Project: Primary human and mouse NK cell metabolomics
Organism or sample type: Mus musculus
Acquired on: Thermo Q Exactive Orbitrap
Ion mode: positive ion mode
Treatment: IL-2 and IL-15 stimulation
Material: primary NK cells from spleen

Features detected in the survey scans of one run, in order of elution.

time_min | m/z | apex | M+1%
13.52 | 278.196 | 2.2e3 | -
13.52 | 160.133 | 1.7e3 | -
13.52 | 376.233 | 1.7e3 | -
13.57 | 212.109 | 4.6e3 | -
13.57 | 150.121 | 2.5e3 | -
13.57 | 177.128 | 2.3e3 | -
13.57 | 226.107 | 2.2e3 | -
13.57 | 286.201 | 1.9e3 | -
13.57 | 121.089 | 1.8e3 | -
13.57 | 163.087 | 1.8e3 | -
13.57 | 124.084 | 1.8e3 | -
13.57 | 288.217 | 1.6e3 | -
13.61 | 255.195 | 3.0e3 | -
13.61 | 249.123 | 2.3e3 | -
13.65 | 302.196 | 2.5e3 | -
13.65 | 165.128 | 2.5e3 | -
13.65 | 236.165 | 2.4e3 | -
13.65 | 75.094 | 2.2e3 | -
13.65 | 154.990 | 2.2e3 | -
13.65 | 107.086 | 1.7e3 | -
13.69 | 87.092 | 1.5e4 | -
13.69 | 428.276 | 1.3e4 | -
13.69 | 212.081 | 4.7e3 | -
13.69 | 135.117 | 2.9e3 | -
13.69 | 197.129 | 2.7e3 | -
13.69 | 229.155 | 2.6e3 | -
13.69 | 684.202 | 2.4e3 | -
13.69 | 150.128 | 2.3e3 | -
13.69 | 152.047 | 2.3e3 | -
13.69 | 283.154 | 2.2e3 | -
13.69 | 211.097 | 2.2e3 | -
13.69 | 336.147 | 2.1e3 | -
13.69 | 257.164 | 2.1e3 | -
13.69 | 286.274 | 2.0e3 | -
13.73 | 464.373 | 3.3e3 | -
13.73 | 170.081 | 2.6e3 | -
13.73 | 304.212 | 2.5e3 | -
13.73 | 326.196 | 2.0e3 | -
13.73 | 206.139 | 1.7e3 | -
13.73 | 222.113 | 1.5e3 | -
